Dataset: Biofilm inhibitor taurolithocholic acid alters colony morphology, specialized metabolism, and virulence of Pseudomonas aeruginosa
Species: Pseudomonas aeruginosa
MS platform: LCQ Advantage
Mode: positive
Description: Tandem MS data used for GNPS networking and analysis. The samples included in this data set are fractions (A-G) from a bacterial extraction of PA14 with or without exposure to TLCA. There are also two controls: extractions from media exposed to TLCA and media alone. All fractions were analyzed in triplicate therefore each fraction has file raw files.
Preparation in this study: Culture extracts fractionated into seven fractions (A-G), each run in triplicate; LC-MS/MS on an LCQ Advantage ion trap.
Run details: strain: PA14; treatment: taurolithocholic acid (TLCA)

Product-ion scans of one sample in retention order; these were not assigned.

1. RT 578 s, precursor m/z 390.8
masses = [149.0,166.8,278.7,260.3,343.2,112.8,340.8,347.0,338.2,382.2,259.1];
heights = [1.000,0.558,0.545,0.128,0.044,0.033,0.032,0.024,0.024,0.023,0.023];

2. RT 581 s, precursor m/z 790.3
masses = [383.0,530.1,562.1,627.1,285.8,772.2,677.2,534.1,408.0,512.3,229.0,744.2,365.1,390.1];
heights = [1.000,0.584,0.233,0.139,0.113,0.113,0.069,0.066,0.064,0.049,0.049,0.048,0.048,0.044];

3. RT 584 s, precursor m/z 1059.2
masses = [365.2,772.3,652.6,559.0,984.3,734.1,337.3,617.6,799.0,744.2];
heights = [1.000,0.505,0.468,0.407,0.357,0.341,0.257,0.135,0.094,0.055];

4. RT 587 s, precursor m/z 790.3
masses = [383.0,530.1,562.1,627.2,285.8,772.3,408.0,364.9,229.0,677.2,512.1,744.2,534.1,505.1];
heights = [1.000,0.599,0.166,0.141,0.122,0.090,0.088,0.067,0.052,0.047,0.043,0.042,0.041,0.036];

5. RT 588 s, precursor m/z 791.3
masses = [383.1,530.1,531.2,384.1,562.0,772.3,408.0,563.1,627.2,285.9,677.3,773.2,659.1,228.9];
heights = [1.000,0.802,0.180,0.165,0.126,0.118,0.090,0.057,0.054,0.053,0.053,0.046,0.045,0.042];

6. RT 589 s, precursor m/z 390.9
masses = [149.0,278.7,166.7,260.6,112.7,162.9,277.8,345.9];
heights = [1.000,0.618,0.534,0.136,0.032,0.024,0.024,0.020];

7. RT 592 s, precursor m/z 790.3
masses = [383.1,530.1,562.1,772.3,285.9,677.3,534.1,627.2,365.0,659.2,544.1,744.4,336.8,229.0];
heights = [1.000,0.440,0.135,0.109,0.098,0.072,0.069,0.067,0.066,0.045,0.042,0.039,0.038,0.037];

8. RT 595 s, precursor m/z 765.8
masses = [727.5,748.1,553.1,523.2,617.9,750.6,749.4,446.9,620.1,765.4,360.2,473.1,346.1,421.0];
heights = [1.000,0.996,0.994,0.918,0.844,0.682,0.679,0.629,0.620,0.541,0.540,0.516,0.473,0.446];

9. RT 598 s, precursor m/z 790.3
masses = [383.0,530.1,562.1,505.1,772.3,285.8,677.1,407.9,627.3,512.1,337.0,364.9,534.1,744.1];
heights = [1.000,0.616,0.155,0.101,0.101,0.096,0.073,0.072,0.066,0.061,0.051,0.045,0.034,0.033];

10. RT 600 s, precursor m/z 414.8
masses = [358.3,359.2,333.0,333.7,349.8,302.3,406.3,398.0,362.0,209.2,210.4,397.1,396.5,371.5];
heights = [1.000,0.117,0.109,0.067,0.065,0.038,0.037,0.032,0.031,0.031,0.030,0.026,0.023,0.021];

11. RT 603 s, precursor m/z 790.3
masses = [383.1,530.2,562.1,772.2,677.2,627.1,408.1,286.0,534.2,744.3,659.2,365.0,228.9,337.1];
heights = [1.000,0.401,0.195,0.107,0.100,0.095,0.075,0.074,0.073,0.061,0.057,0.047,0.044,0.039];

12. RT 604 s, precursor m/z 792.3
masses = [531.2,383.1,384.1,530.1,773.3,563.2,678.2,532.2,628.3,562.1,286.0,385.1,535.1,660.3];
heights = [1.000,0.957,0.822,0.435,0.223,0.176,0.174,0.168,0.125,0.103,0.102,0.069,0.067,0.061];

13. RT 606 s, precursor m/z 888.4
masses = [480.1,772.3,365.1,627.1,481.1,337.1,773.3,744.3,628.3,512.2,366.1,528.1,745.3,771.6];
heights = [1.000,0.842,0.329,0.295,0.268,0.252,0.240,0.130,0.130,0.116,0.085,0.076,0.061,0.060];

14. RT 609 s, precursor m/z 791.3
masses = [383.1,530.1,384.1,562.2,531.2,285.9,772.2,408.1,773.2,512.2,627.1,382.4,659.2,563.1];
heights = [1.000,0.576,0.222,0.170,0.101,0.096,0.081,0.072,0.063,0.062,0.061,0.059,0.048,0.047];

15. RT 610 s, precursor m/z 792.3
masses = [384.1,383.1,531.2,530.2,773.3,563.1,532.2,678.2,385.2,562.1,409.0,564.2,774.5,364.9];
heights = [1.000,0.824,0.810,0.398,0.223,0.219,0.090,0.088,0.086,0.083,0.080,0.067,0.066,0.065];

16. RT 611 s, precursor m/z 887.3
masses = [772.2,480.1,365.0,627.1,337.0,744.2,528.1,512.0,562.1,754.2,500.1,484.3,407.9,630.1];
heights = [1.000,0.868,0.581,0.387,0.214,0.193,0.166,0.142,0.073,0.068,0.068,0.055,0.047,0.039];

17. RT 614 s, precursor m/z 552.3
masses = [323.9,342.0,439.1,229.0,210.8,420.9,393.0,552.4,534.0,506.3,343.2,307.9,410.5,440.2];
heights = [1.000,0.702,0.427,0.345,0.253,0.157,0.084,0.074,0.067,0.056,0.049,0.044,0.043,0.034];

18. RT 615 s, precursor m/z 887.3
masses = [772.2,480.1,364.9,627.3,337.0,744.3,528.2,724.1,512.0,562.2,500.1,609.1,773.2,618.3];
heights = [1.000,0.688,0.474,0.311,0.271,0.233,0.119,0.066,0.055,0.048,0.045,0.040,0.040,0.037];

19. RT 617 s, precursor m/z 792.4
masses = [383.1,384.1,531.2,530.1,773.4,409.1,563.1,385.1,678.1,532.2,408.0,790.7,774.3,285.9];
heights = [1.000,0.769,0.558,0.360,0.314,0.139,0.108,0.105,0.097,0.089,0.072,0.070,0.065,0.057];

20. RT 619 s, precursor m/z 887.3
masses = [772.2,480.1,365.0,744.2,627.1,337.0,528.0,512.1,773.1,399.1,609.5,500.1,630.1,562.1];
heights = [1.000,0.912,0.452,0.278,0.259,0.246,0.109,0.102,0.055,0.054,0.047,0.045,0.045,0.043];

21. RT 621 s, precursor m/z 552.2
masses = [342.0,324.0,228.9,439.1,210.8,421.1,534.2,393.0,306.0,506.0,182.8,489.0,273.6,543.5];
heights = [1.000,0.928,0.586,0.333,0.300,0.099,0.075,0.061,0.059,0.050,0.046,0.041,0.035,0.034];

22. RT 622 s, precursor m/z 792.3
masses = [383.1,384.1,531.1,530.2,563.2,773.3,628.1,409.1,286.0,513.2,535.1,385.1,532.1,678.1];
heights = [1.000,0.684,0.623,0.428,0.259,0.149,0.108,0.105,0.071,0.067,0.066,0.066,0.063,0.062];

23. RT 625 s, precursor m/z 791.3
masses = [383.1,530.1,562.1,384.1,772.2,531.1,677.2,627.2,408.1,563.1,773.2,505.2,229.0,365.1];
heights = [1.000,0.649,0.182,0.171,0.152,0.120,0.103,0.074,0.074,0.055,0.053,0.052,0.048,0.037];

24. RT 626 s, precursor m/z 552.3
masses = [323.9,342.0,228.9,439.1,210.8,534.1,421.0,182.9,392.8,506.2,454.7,484.6,529.8];
heights = [1.000,0.851,0.617,0.341,0.338,0.102,0.091,0.045,0.044,0.037,0.035,0.030,0.023];

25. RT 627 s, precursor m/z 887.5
masses = [772.2,480.1,364.9,627.1,337.0,773.3,744.2,512.2,528.2,481.2,754.3,366.2,500.2,724.3];
heights = [1.000,0.806,0.442,0.401,0.377,0.258,0.245,0.241,0.196,0.077,0.064,0.055,0.053,0.051];

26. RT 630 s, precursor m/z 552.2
masses = [342.0,324.0,228.9,210.7,439.1,421.0,534.1,296.0,479.9,182.8,440.2,396.1,474.8,226.9];
heights = [1.000,0.871,0.425,0.381,0.332,0.120,0.090,0.041,0.035,0.035,0.031,0.026,0.025,0.022];

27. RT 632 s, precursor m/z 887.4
masses = [772.2,480.2,364.9,627.2,336.9,512.1,744.1,528.2,773.3,561.9,479.5,869.0,790.1,754.2];
heights = [1.000,0.577,0.519,0.310,0.307,0.252,0.239,0.225,0.092,0.089,0.080,0.075,0.058,0.058];

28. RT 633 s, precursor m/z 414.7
masses = [358.1,413.1,358.8,333.1,396.8,406.1,333.8,348.2,342.3,284.2,385.4,352.1,300.7,302.2];
heights = [1.000,0.335,0.281,0.080,0.069,0.062,0.058,0.052,0.041,0.040,0.039,0.037,0.035,0.035];

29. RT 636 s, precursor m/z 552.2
masses = [323.9,342.0,228.9,210.8,439.0,534.1,421.0,552.0,392.5,463.9,506.8,326.0,306.7,497.3];
heights = [1.000,0.624,0.493,0.232,0.215,0.106,0.071,0.062,0.046,0.039,0.037,0.032,0.028,0.026];

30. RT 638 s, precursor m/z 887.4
masses = [772.3,480.1,365.0,627.2,337.0,744.2,528.1,511.9,773.4,366.0,476.9,754.3,703.3,725.1];
heights = [1.000,0.729,0.484,0.470,0.311,0.254,0.228,0.168,0.113,0.059,0.059,0.057,0.052,0.049];

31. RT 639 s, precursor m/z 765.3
masses = [649.9,617.6,755.5,536.0,730.0,690.0,720.2,516.0,675.0,676.2,681.3,632.0,580.2,552.0];
heights = [1.000,0.750,0.653,0.569,0.437,0.385,0.375,0.366,0.306,0.305,0.287,0.276,0.262,0.250];

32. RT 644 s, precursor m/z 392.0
masses = [149.0,278.7,166.8,260.6,259.9,150.2,112.7,165.9,167.6];
heights = [1.000,0.624,0.448,0.105,0.045,0.044,0.027,0.026,0.024];

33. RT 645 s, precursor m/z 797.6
masses = [682.2,554.3,601.0,683.4,358.2,748.2,519.8,698.5,527.4,699.6,455.3,643.2,754.4,663.4];
heights = [1.000,0.129,0.126,0.115,0.111,0.104,0.091,0.084,0.079,0.075,0.064,0.060,0.053,0.052];

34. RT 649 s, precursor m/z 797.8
masses = [682.1,683.4,601.0,554.1,770.6,652.9,682.7,526.2,753.0,654.3,412.9,665.2,440.2,698.0];
heights = [1.000,0.384,0.306,0.239,0.186,0.185,0.184,0.170,0.147,0.145,0.142,0.128,0.090,0.090];

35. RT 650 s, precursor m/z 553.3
masses = [342.0,324.0,228.9,210.8,439.2,343.0,324.9,421.0,440.1,325.9,320.2,508.3,529.4,535.2];
heights = [1.000,0.912,0.451,0.331,0.263,0.182,0.124,0.115,0.087,0.086,0.081,0.075,0.073,0.071];

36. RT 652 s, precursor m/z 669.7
masses = [546.0,511.8,620.8,441.1,475.7,564.8,508.2,360.1,601.7,552.2,559.5,665.3,638.2,556.1];
heights = [1.000,0.757,0.696,0.378,0.339,0.293,0.259,0.252,0.245,0.221,0.203,0.200,0.198,0.190];

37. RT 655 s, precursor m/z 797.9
masses = [682.3,601.0,683.2,554.2,698.2,602.0,584.8,654.3,458.9,685.7,540.1,486.2,716.1,699.2];
heights = [1.000,0.420,0.260,0.243,0.211,0.182,0.142,0.126,0.124,0.110,0.095,0.094,0.092,0.090];

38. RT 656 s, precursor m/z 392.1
masses = [149.0,278.7,166.7,260.5,279.7,259.9,112.4,150.0,165.7,259.2,167.6];
heights = [1.000,0.582,0.430,0.133,0.067,0.037,0.031,0.028,0.025,0.024,0.021];

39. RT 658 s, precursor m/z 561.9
masses = [545.0,513.2,495.2,339.8,241.0,499.8,431.5,538.2,405.0,519.2,302.8,490.6,445.0,234.7];
heights = [1.000,0.730,0.627,0.589,0.575,0.494,0.479,0.431,0.421,0.401,0.367,0.361,0.340,0.310];

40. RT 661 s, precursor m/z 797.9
masses = [682.2,554.1,683.3,757.7,658.2,527.1,601.1,655.3,762.5,716.9,584.2,650.2,602.3,698.1];
heights = [1.000,0.366,0.251,0.220,0.201,0.174,0.171,0.122,0.111,0.107,0.103,0.099,0.098,0.093];

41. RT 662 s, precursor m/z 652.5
masses = [624.8,634.4,635.3,537.0,612.0,314.0,304.4,643.2,509.1,652.7,606.2,424.2,461.7,407.1];
heights = [1.000,0.778,0.746,0.602,0.577,0.418,0.411,0.396,0.354,0.335,0.298,0.285,0.279,0.227];

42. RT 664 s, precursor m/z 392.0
masses = [149.0,278.7,166.8,260.5,259.7,112.5,279.9,150.1,332.8,163.0,328.9,288.3];
heights = [1.000,0.743,0.548,0.104,0.051,0.033,0.031,0.030,0.029,0.025,0.023,0.021];

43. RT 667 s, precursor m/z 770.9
masses = [762.6,723.2,542.0,646.6,587.9,657.3,364.8,408.1,656.2,673.2,658.4,343.9,726.2,676.1];
heights = [1.000,0.880,0.845,0.835,0.610,0.602,0.485,0.474,0.454,0.447,0.437,0.428,0.411,0.383];

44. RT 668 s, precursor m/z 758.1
masses = [298.4,643.1,502.7,433.0,354.9,358.6,464.5,714.2,282.6,344.5,735.8,597.3,398.3,679.4];
heights = [1.000,0.702,0.521,0.493,0.374,0.366,0.320,0.250,0.221,0.210,0.193,0.168,0.166,0.166];

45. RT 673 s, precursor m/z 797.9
masses = [682.3,781.4,681.7,780.3,797.6,601.1,683.3,455.1,650.2,698.3,555.7,770.9,397.6,526.3];
heights = [1.000,0.466,0.320,0.308,0.289,0.244,0.225,0.200,0.193,0.172,0.152,0.150,0.138,0.133];

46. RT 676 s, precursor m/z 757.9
masses = [298.5,502.7,685.6,282.6,490.3,428.8,281.0,726.8,510.6,738.9,749.0,358.4,499.2,757.6];
heights = [1.000,0.455,0.372,0.344,0.301,0.276,0.273,0.271,0.248,0.223,0.222,0.214,0.211,0.201];

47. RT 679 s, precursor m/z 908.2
masses = [428.8,358.5,429.8,354.8,359.6,342.5,325.0,360.5,828.9,889.5,777.6,387.6,766.4,325.9];
heights = [1.000,0.692,0.364,0.294,0.253,0.206,0.166,0.164,0.122,0.102,0.093,0.090,0.089,0.089];

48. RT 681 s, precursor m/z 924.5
masses = [876.2,827.3,904.1,825.6,398.8,907.1,898.4,767.3,771.8,848.9,594.4,869.5,712.8,834.2];
heights = [1.000,0.918,0.783,0.743,0.723,0.619,0.568,0.482,0.473,0.446,0.442,0.422,0.419,0.401];

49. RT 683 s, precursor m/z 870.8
masses = [619.3,681.6,823.7,869.2,853.2,732.5,510.2,625.2,870.7,757.7,849.2,827.2,715.0,712.4];
heights = [1.000,0.994,0.958,0.916,0.752,0.668,0.653,0.556,0.470,0.468,0.458,0.451,0.432,0.401];

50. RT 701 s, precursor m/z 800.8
masses = [791.3,740.3,683.0,588.2,462.1,315.9,552.1,693.8,783.4,637.6,702.7,426.1,441.8,610.6];
heights = [1.000,0.562,0.497,0.475,0.414,0.396,0.343,0.291,0.286,0.261,0.212,0.195,0.163,0.159];

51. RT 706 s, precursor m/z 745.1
masses = [630.0,726.9,623.0,555.6,666.8,341.3,668.8,659.9,260.7,632.0,419.8,445.3,298.1,401.9];
heights = [1.000,0.754,0.690,0.645,0.522,0.520,0.460,0.438,0.388,0.311,0.263,0.258,0.246,0.229];

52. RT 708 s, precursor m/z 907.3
masses = [428.8,358.5,429.8,354.8,284.7,355.9,784.7,359.7,810.4,299.7,503.8,811.5,871.1,298.7];
heights = [1.000,0.357,0.269,0.222,0.169,0.118,0.109,0.089,0.087,0.078,0.065,0.065,0.057,0.054];

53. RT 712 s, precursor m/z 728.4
masses = [706.4,717.1,388.1,572.7,599.1,710.1,478.2,583.3,559.6,491.9,696.8,515.5,575.8,719.6];
heights = [1.000,0.760,0.651,0.524,0.503,0.444,0.399,0.355,0.295,0.272,0.271,0.236,0.232,0.231];

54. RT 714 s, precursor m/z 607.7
masses = [447.2,585.2,454.0,185.9,536.2,576.6,295.1,477.1,439.9,363.8,415.7,584.6,464.5,220.6];
heights = [1.000,0.649,0.591,0.314,0.282,0.257,0.249,0.200,0.188,0.148,0.124,0.095,0.089,0.085];

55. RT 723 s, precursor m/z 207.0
masses = [207.0,179.0,180.0,197.1];
heights = [1.000,0.862,0.072,0.022];

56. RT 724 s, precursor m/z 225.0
masses = [207.0,224.9,208.0];
heights = [1.000,0.178,0.174];

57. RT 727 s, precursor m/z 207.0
masses = [179.1,207.0,180.1,197.0];
heights = [1.000,0.860,0.068,0.021];

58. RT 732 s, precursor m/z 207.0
masses = [179.1,207.0,180.1,197.0];
heights = [1.000,0.836,0.029,0.027];

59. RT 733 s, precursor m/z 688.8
masses = [630.8,530.0,594.0,672.4,573.5,559.3,257.4,513.2,409.0,364.0,576.1,527.3,407.7,473.2];
heights = [1.000,0.241,0.211,0.198,0.191,0.174,0.160,0.151,0.138,0.112,0.106,0.097,0.065,0.047];

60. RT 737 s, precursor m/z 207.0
masses = [207.0,179.1,180.1,197.1];
heights = [1.000,0.747,0.105,0.022];

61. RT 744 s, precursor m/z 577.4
masses = [354.4,465.8,295.3,577.1,220.6,315.1,559.8,567.6,434.9,559.1,515.3,551.2,359.4,369.5];
heights = [1.000,0.737,0.081,0.076,0.059,0.056,0.053,0.051,0.048,0.048,0.047,0.041,0.036,0.034];

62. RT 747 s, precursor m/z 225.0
masses = [207.0,224.9,208.0];
heights = [1.000,0.196,0.161];

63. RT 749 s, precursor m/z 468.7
masses = [245.9,356.8,426.2,277.3,469.0,453.2,422.5,262.2,460.6,438.1,451.4,320.9];
heights = [1.000,0.181,0.106,0.065,0.059,0.055,0.037,0.035,0.031,0.025,0.023,0.021];

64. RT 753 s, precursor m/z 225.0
masses = [207.0,224.9,208.0];
heights = [1.000,0.165,0.151];

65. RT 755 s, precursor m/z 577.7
masses = [465.9,354.3,354.9,184.3,464.0,504.0,427.7,252.8,559.2,431.1,435.5,432.2,318.2,341.3];
heights = [1.000,0.787,0.283,0.226,0.178,0.153,0.145,0.135,0.125,0.109,0.106,0.105,0.104,0.101];

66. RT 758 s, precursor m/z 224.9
masses = [207.0,224.9,208.0];
heights = [1.000,0.171,0.119];

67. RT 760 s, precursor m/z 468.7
masses = [245.9,323.5,459.0,440.1,438.4,384.0,426.0,436.7,463.4,377.2,300.3,338.8];
heights = [1.000,0.166,0.157,0.134,0.118,0.063,0.053,0.049,0.047,0.044,0.042,0.022];

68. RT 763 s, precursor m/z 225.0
masses = [207.0,224.9,208.0];
heights = [1.000,0.185,0.108];

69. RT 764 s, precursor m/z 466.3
masses = [457.0,354.8,419.7,447.1,434.0,426.6,288.4,414.4,438.8,224.7,410.1,319.5,297.7,249.8];
heights = [1.000,0.847,0.412,0.375,0.366,0.342,0.305,0.303,0.301,0.288,0.263,0.190,0.167,0.144];

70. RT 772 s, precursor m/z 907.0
masses = [428.8,358.6,429.9,354.8,325.0,664.1,359.4,502.4,386.4,501.3,355.6,284.7,357.0,340.9];
heights = [1.000,0.707,0.560,0.498,0.218,0.202,0.152,0.139,0.131,0.118,0.117,0.112,0.110,0.108];

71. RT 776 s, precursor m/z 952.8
masses = [934.2,606.9,873.1,659.2,899.2,699.7,764.9,883.8,705.8,871.9,674.3,403.9,268.1,717.5];
heights = [1.000,0.253,0.232,0.219,0.218,0.208,0.194,0.184,0.181,0.180,0.178,0.170,0.151,0.133];

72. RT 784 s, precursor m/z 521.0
masses = [300.1,274.7,474.9,462.0,478.1,505.8,492.3,500.3,287.9,434.0,359.1,324.9,254.5,334.0];
heights = [1.000,0.750,0.512,0.502,0.499,0.470,0.469,0.466,0.398,0.385,0.379,0.375,0.364,0.357];

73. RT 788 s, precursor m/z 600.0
masses = [482.6,383.4,528.1,393.2,567.3,490.3,600.0,318.0,588.4,471.8,581.5,227.9,332.8,553.1];
heights = [1.000,0.826,0.738,0.461,0.426,0.383,0.312,0.298,0.283,0.266,0.262,0.251,0.232,0.226];

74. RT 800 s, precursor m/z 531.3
masses = [288.8,376.0,442.0,512.2,430.5,523.5,240.5,243.4,274.5,229.0,249.9,234.4,302.5,285.2];
heights = [1.000,0.946,0.870,0.832,0.792,0.637,0.597,0.583,0.554,0.533,0.526,0.472,0.461,0.456];

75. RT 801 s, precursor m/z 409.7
masses = [377.6,395.3,409.7,400.2,392.1,394.0,379.4,333.8,373.1,220.3,382.3,349.6,136.1];
heights = [1.000,0.770,0.250,0.079,0.075,0.056,0.049,0.044,0.043,0.035,0.033,0.031,0.020];

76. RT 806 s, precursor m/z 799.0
masses = [660.2,720.1,719.3,259.9,572.4,623.4,735.5,787.8,388.2,781.3,653.1,671.4,549.9,761.2];
heights = [1.000,0.447,0.357,0.353,0.346,0.336,0.309,0.293,0.286,0.283,0.258,0.205,0.197,0.189];

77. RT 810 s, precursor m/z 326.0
masses = [172.0,127.9,223.9,281.0,205.8,189.8,146.1,173.0,129.0,224.8,223.2,234.8,99.9,98.7];
heights = [1.000,0.755,0.577,0.217,0.195,0.168,0.156,0.132,0.127,0.121,0.073,0.060,0.047,0.038];

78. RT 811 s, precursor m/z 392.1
masses = [149.0,278.7,166.8,260.5,259.9,279.8,180.9,254.9,112.5];
heights = [1.000,0.785,0.523,0.171,0.055,0.033,0.024,0.024,0.024];

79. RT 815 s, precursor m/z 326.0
masses = [172.0,127.9,223.9,281.0,205.8,173.0,145.9,279.0,282.2,222.0,189.9,234.9,99.9,128.8];
heights = [1.000,0.744,0.402,0.311,0.267,0.155,0.154,0.093,0.078,0.077,0.068,0.067,0.060,0.057];

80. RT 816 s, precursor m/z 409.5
masses = [377.6,395.5,409.5,380.3,394.4,362.7,333.9,355.2,393.3,376.8,321.1,370.6,252.7,391.7];
heights = [1.000,0.808,0.684,0.233,0.150,0.142,0.120,0.110,0.092,0.090,0.080,0.057,0.056,0.052];

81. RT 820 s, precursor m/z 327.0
masses = [171.9,127.9,173.0,282.0,226.0,128.9,224.9,174.0,206.8,223.9,129.9,205.8,282.9,190.1];
heights = [1.000,0.813,0.629,0.448,0.413,0.403,0.393,0.378,0.314,0.287,0.192,0.164,0.162,0.123];

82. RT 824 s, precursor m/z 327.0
masses = [172.0,172.9,127.9,128.9,174.0,224.9,206.8,205.8,129.9,223.9,283.0,207.8,282.0,146.0];
heights = [1.000,0.726,0.666,0.425,0.355,0.290,0.231,0.223,0.222,0.217,0.215,0.197,0.195,0.150];

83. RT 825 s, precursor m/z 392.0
masses = [149.1,278.7,166.8,260.4,163.0,112.7,279.8,167.7,150.2];
heights = [1.000,0.732,0.524,0.158,0.041,0.032,0.023,0.021,0.020];

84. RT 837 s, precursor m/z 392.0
masses = [149.0,278.8,166.7,260.5,112.6,259.6,150.0,277.6,180.8];
heights = [1.000,0.754,0.542,0.139,0.064,0.050,0.050,0.036,0.032];

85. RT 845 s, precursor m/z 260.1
masses = [260.1,162.1,159.1,163.1,242.3,143.9];
heights = [1.000,0.112,0.027,0.010,0.009,0.006];

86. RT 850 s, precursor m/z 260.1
masses = [260.1,162.1,242.1,159.1,163.1,172.1,186.0];
heights = [1.000,0.108,0.014,0.014,0.013,0.008,0.006];

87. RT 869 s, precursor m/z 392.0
masses = [149.0,278.7,166.8,260.0,260.7,150.0,279.8,277.7,180.7];
heights = [1.000,0.629,0.488,0.089,0.061,0.046,0.043,0.028,0.025];

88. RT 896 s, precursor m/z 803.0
masses = [788.0,598.2,757.1,287.1,742.1,559.2,412.5,413.2,759.0,299.6,410.6,720.1,545.0,682.4];
heights = [1.000,0.844,0.762,0.723,0.684,0.664,0.650,0.641,0.618,0.484,0.444,0.268,0.267,0.193];

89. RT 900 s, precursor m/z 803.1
masses = [413.0,636.2,508.0,670.7,758.3,803.3,699.6,691.9,262.6,509.8,756.2,539.8,697.7,788.2];
heights = [1.000,0.251,0.237,0.166,0.137,0.133,0.095,0.083,0.078,0.067,0.064,0.062,0.061,0.047];

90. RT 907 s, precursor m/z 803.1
masses = [413.0,320.3,475.1,658.3,509.8,543.3,770.4,689.2,786.5,738.8,518.5,515.1,529.0,601.2];
heights = [1.000,0.272,0.269,0.265,0.213,0.189,0.182,0.164,0.138,0.122,0.075,0.071,0.056,0.039];

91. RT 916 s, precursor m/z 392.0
masses = [149.0,278.7,166.7,260.6,180.7,163.1,166.0,150.0,279.7,112.6,277.5];
heights = [1.000,0.655,0.530,0.189,0.053,0.053,0.048,0.046,0.039,0.033,0.023];
